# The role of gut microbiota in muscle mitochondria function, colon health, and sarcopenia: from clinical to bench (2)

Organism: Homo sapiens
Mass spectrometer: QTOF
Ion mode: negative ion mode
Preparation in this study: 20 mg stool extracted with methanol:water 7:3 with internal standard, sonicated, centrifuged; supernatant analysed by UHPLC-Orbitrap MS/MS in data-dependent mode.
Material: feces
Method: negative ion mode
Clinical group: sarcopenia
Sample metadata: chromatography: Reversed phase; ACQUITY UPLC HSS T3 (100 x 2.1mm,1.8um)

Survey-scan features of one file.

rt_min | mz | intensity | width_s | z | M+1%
7.13 | 487.319 | 4.1e2 | 7 | - | -
7.13 | 495.366 | 4.0e2 | 7 | - | -
7.13 | 694.274 | 3.5e2 | 2 | - | -
7.13 | 696.285 | 1.3e3 | 4 | 1 | 36
7.13 | 629.309 | 1.1e3 | 4 | 1 | 38
7.13 | 756.188 | 8.2e2 | 4 | 1 | 37
7.13 | 625.321 | 7.5e2 | 4 | - | -
7.13 | 691.307 | 6.3e2 | 4 | - | -
7.13 | 549.342 | 5.3e2 | 3 | - | -
7.13 | 289.155 | 5.3e2 | 3 | - | -
7.13 | 675.320 | 5.0e2 | 3 | - | -
7.13 | 678.309 | 4.4e2 | 4 | - | -
7.13 | 689.301 | 4.3e2 | 2 | - | -
7.13 | 693.260 | 4.0e2 | 2 | - | -
7.13 | 268.953 | 4.0e2 | 7 | - | -
7.13 | 417.264 | 3.9e2 | 3 | - | -
7.13 | 135.895 | 3.8e2 | 13 | - | -
7.13 | 514.337 | 3.1e2 | 2 | - | -
7.13 | 627.334 | 3.1e2 | 2 | - | -
7.14 | 155.865 | 1.3e3 | 6 | - | -
7.14 | 673.307 | 1.2e3 | 3 | 1 | 52
7.14 | 259.182 | 7.6e2 | 3 | - | -
7.14 | 486.316 | 7.2e2 | 3 | - | -
7.14 | 384.176 | 6.7e2 | 2 | - | -
7.14 | 709.340 | 6.5e2 | 3 | - | -
7.14 | 643.332 | 5.5e2 | 3 | 1 | 59
7.14 | 715.296 | 4.3e2 | 3 | - | -
7.14 | 572.341 | 3.7e2 | 8 | - | -
7.14 | 714.251 | 3.1e2 | 2 | - | -
7.15 | 448.305 | 1.0e3 | 3 | - | -
7.15 | 759.285 | 4.2e2 | 3 | - | -
7.15 | 450.269 | 2.7e2 | 2 | - | -
7.16 | 410.230 | 9.5e2 | 3 | - | -
7.17 | 356.171 | 7.7e2 | 3 | - | -
7.17 | 423.275 | 3.1e2 | 6 | - | -
7.17 | 511.324 | 3.5e2 | 11 | - | -
7.17 | 201.835 | 3.2e2 | 2 | - | -
7.17 | 499.916 | 2.6e2 | 4 | - | -
7.18 | 487.340 | 1.1e3 | 3 | - | -
7.18 | 523.317 | 3.2e2 | 2 | - | -
7.18 | 634.888 | 2.9e2 | 4 | - | -
7.19 | 467.299 | 3.3e2 | 5 | - | -
7.19 | 515.299 | 3.2e2 | 2 | - | -
7.20 | 223.133 | 7.5e2 | 2 | - | -
7.20 | 173.013 | 3.4e2 | 14 | - | -
7.22 | 425.245 | 1.1e3 | 3 | - | -
7.22 | 550.109 | 8.3e2 | 4 | - | -
7.22 | 474.246 | 7.2e2 | 3 | - | -
7.22 | 781.555 | 7.0e2 | 2 | - | -
7.22 | 537.228 | 3.5e2 | 2 | - | -
7.22 | 447.227 | 4.3e2 | 2 | - | -
7.23 | 432.259 | 8.6e2 | 3 | - | -
7.23 | 471.272 | 8.0e2 | 4 | - | -
7.23 | 405.240 | 5.0e2 | 3 | - | -
7.23 | 449.290 | 3.6e2 | 3 | - | -
7.23 | 509.307 | 3.2e2 | 7 | - | -
7.24 | 413.193 | 3.5e2 | 3 | - | -
7.25 | 281.248 | 1.4e3 | 16 | - | -
7.25 | 407.279 | 8.0e2 | 3 | - | -
7.26 | 501.322 | 2.4e2 | 2 | - | -
7.27 | 482.288 | 3.8e2 | 2 | - | -
7.27 | 222.829 | 3.7e2 | 5 | - | -
7.27 | 101.002 | 3.5e2 | 8 | - | -
7.27 | 194.955 | 2.6e2 | 3 | - | -
7.27 | 198.907 | 6.2e2 | 17 | - | -
7.27 | 770.861 | 2.4e2 | 4 | - | -
7.28 | 297.167 | 4.1e2 | 5 | - | -
7.32 | 59.015 | 1.1e3 | 23 | - | -
7.32 | 269.248 | 2.8e2 | 9 | - | -
7.32 | 119.947 | 4.3e2 | 22 | - | -
7.33 | 450.321 | 9.6e2 | 3 | - | -
7.33 | 426.277 | 4.8e2 | 2 | - | -
7.34 | 222.952 | 1.3e3 | 16 | - | -
7.35 | 321.206 | 5.0e2 | 2 | - | -
7.35 | 194.955 | 3.2e2 | 5 | - | -
7.36 | 424.246 | 4.5e2 | 2 | - | -
7.37 | 387.253 | 4.2e2 | 2 | - | -
7.37 | 349.237 | 3.4e2 | 2 | - | -
7.38 | 467.277 | 6.2e2 | 92 | - | -
7.39 | 315.253 | 8.3e2 | 3 | - | -
7.39 | 222.830 | 7.9e2 | 7 | - | -
7.39 | 448.252 | 6.5e2 | 5 | - | -
7.39 | 201.834 | 4.9e2 | 14 | - | -
7.39 | 421.235 | 3.9e2 | 5 | - | -
7.39 | 393.276 | 3.2e2 | 7 | - | -
7.40 | 176.837 | 1.2e3 | 6 | - | -
7.40 | 141.868 | 9.1e2 | 6 | - | -
7.40 | 259.816 | 8.3e2 | 22 | - | -
7.40 | 204.000 | 3.8e2 | 3 | - | -
7.40 | 203.831 | 3.3e2 | 4 | - | -
7.40 | 94.981 | 2.4e2 | 3 | - | -
7.41 | 240.924 | 1.3e3 | 4 | - | -
7.41 | 220.872 | 1.2e3 | 4 | - | -
7.41 | 465.319 | 1.0e3 | 4 | - | -
7.41 | 206.974 | 7.6e2 | 4 | - | -
7.41 | 163.956 | 4.9e2 | 3 | - | -
7.41 | 179.841 | 4.6e2 | 3 | - | -
7.42 | 141.016 | 1.2e3 | 24 | - | -
7.42 | 193.854 | 1.2e3 | 3 | - | -
7.42 | 103.977 | 9.6e2 | 5 | - | -
7.42 | 178.834 | 9.2e2 | 7 | - | -
7.42 | 184.927 | 9.1e2 | 3 | - | -
7.42 | 201.025 | 8.0e2 | 14 | - | -
7.42 | 174.880 | 7.3e2 | 4 | - | -
7.42 | 347.124 | 6.4e2 | 2 | - | -
7.42 | 242.919 | 5.0e2 | 2 | - | -
7.42 | 260.946 | 5.0e2 | 9 | - | -
7.42 | 432.259 | 4.7e2 | 2 | - | -
7.42 | 125.874 | 4.4e2 | 2 | - | -
7.42 | 149.858 | 4.3e2 | 2 | - | -
7.42 | 115.003 | 3.1e2 | 2 | - | -
7.42 | 317.114 | 9.3e2 | 3 | - | -
7.42 | 166.835 | 6.5e2 | 2 | - | -
7.42 | 955.968 | 4.9e2 | 211 | - | -
7.43 | 247.892 | 8.6e2 | 6 | - | -
7.43 | 124.894 | 4.2e2 | 3 | - | -
7.44 | 581.360 | 8.7e2 | 3 | - | -
7.44 | 608.378 | 8.0e2 | 3 | - | -
7.44 | 224.826 | 7.9e2 | 7 | - | -
7.44 | 605.403 | 6.8e2 | 3 | - | -
7.44 | 573.194 | 5.6e2 | 3 | - | -
7.44 | 294.896 | 3.1e2 | 2 | - | -
7.44 | 132.900 | 3.1e2 | 4 | - | -
7.45 | 473.287 | 1.1e3 | 10 | 1 | 31
7.45 | 805.556 | 6.9e2 | 2 | - | -
7.45 | 243.790 | 4.5e2 | 16 | - | -
7.45 | 491.209 | 4.3e2 | 2 | - | -
7.45 | 555.223 | 3.6e2 | 2 | - | -
7.45 | 583.358 | 3.4e2 | 3 | - | -
7.46 | 487.272 | 6.0e2 | 3 | - | -
7.46 | 451.241 | 3.9e2 | 3 | - | -
7.46 | 511.323 | 3.7e2 | 12 | - | -
7.46 | 180.831 | 3.3e2 | 4 | - | -
7.46 | 223.839 | 3.0e2 | 3 | - | -
7.47 | 449.242 | 1.3e3 | 4 | - | -
7.47 | 554.122 | 6.1e2 | 3 | - | -
7.47 | 277.769 | 3.4e2 | 7 | - | -
7.47 | 279.768 | 3.3e2 | 3 | - | -
7.47 | 549.272 | 4.0e2 | 2 | - | -
7.49 | 169.159 | 6.2e2 | 27 | - | -
7.50 | 194.927 | 3.5e2 | 3 | - | -
7.51 | 417.320 | 2.9e2 | 6 | - | -
7.52 | 143.991 | 3.1e2 | 2 | - | -
7.52 | 634.888 | 2.6e2 | 5 | - | -
7.53 | 511.233 | 5.6e2 | 5 | - | -
7.54 | 449.243 | 1.1e3 | 4 | - | -
7.54 | 805.557 | 9.1e2 | 3 | 1 | 53
7.54 | 518.145 | 4.2e2 | 3 | - | -
7.54 | 474.290 | 3.3e2 | 3 | - | -
7.55 | 573.194 | 6.7e2 | 3 | - | -
7.55 | 516.148 | 6.6e2 | 3 | - | -
7.55 | 555.222 | 5.0e2 | 2 | - | -
7.55 | 451.240 | 4.9e2 | 3 | - | -
7.55 | 556.120 | 4.6e2 | 3 | - | -
7.55 | 487.271 | 4.5e2 | 3 | - | -
7.55 | 539.243 | 3.9e2 | 8 | - | -
7.55 | 549.272 | 3.8e2 | 3 | - | -
7.55 | 621.470 | 2.8e2 | 2 | - | -
7.57 | 766.535 | 4.6e2 | 2 | - | -
7.57 | 417.226 | 4.3e2 | 2 | - | -
7.57 | 770.862 | 3.0e2 | 5 | - | -
7.57 | 410.221 | 1.2e3 | 3 | - | -
7.57 | 434.265 | 8.5e2 | 3 | - | -
7.57 | 499.329 | 4.1e2 | 3 | - | -
7.57 | 768.859 | 2.9e2 | 4 | - | -
7.58 | 488.237 | 8.2e2 | 2 | - | -
7.58 | 412.217 | 5.3e2 | 2 | - | -
7.59 | 436.335 | 1.3e3 | 4 | - | -
7.60 | 195.139 | 6.6e2 | 3 | - | -
7.60 | 198.907 | 4.9e2 | 3 | - | -
7.60 | 98.957 | 3.8e2 | 18 | - | -
7.60 | 194.928 | 3.4e2 | 2 | - | -
7.60 | 417.320 | 2.5e2 | 2 | - | -
7.61 | 337.204 | 3.1e2 | 4 | - | -
7.62 | 770.394 | 7.7e2 | 4 | - | -
7.62 | 265.180 | 6.3e2 | 2 | - | -
7.63 | 485.256 | 9.4e2 | 4 | - | -
7.63 | 243.790 | 5.3e2 | 10 | - | -
7.63 | 743.374 | 5.1e2 | 4 | - | -
7.63 | 224.826 | 4.0e2 | 2 | - | -
7.64 | 227.202 | 7.8e2 | 3 | - | -
7.64 | 553.207 | 5.0e2 | 3 | - | -
7.65 | 115.921 | 1.1e3 | 4 | - | -
7.65 | 509.220 | 8.7e2 | 3 | - | -
7.65 | 550.110 | 8.6e2 | 3 | - | -
7.65 | 571.178 | 7.7e2 | 4 | - | -
7.65 | 608.378 | 6.7e2 | 3 | - | -
7.65 | 403.225 | 6.6e2 | 3 | - | -
7.65 | 581.359 | 6.5e2 | 3 | - | -
7.65 | 449.225 | 6.1e2 | 4 | - | -
7.65 | 552.106 | 5.6e2 | 3 | - | -
7.65 | 222.829 | 5.0e2 | 5 | - | -
7.65 | 178.834 | 5.0e2 | 6 | - | -
7.65 | 176.837 | 4.8e2 | 19 | - | -
7.65 | 526.186 | 3.9e2 | 2 | - | -
7.65 | 529.186 | 3.4e2 | 3 | - | -
7.66 | 447.227 | 1.3e3 | 4 | - | -
7.66 | 132.900 | 5.0e2 | 3 | - | -
7.66 | 556.348 | 4.9e2 | 15 | - | -
7.66 | 277.769 | 3.1e2 | 3 | - | -
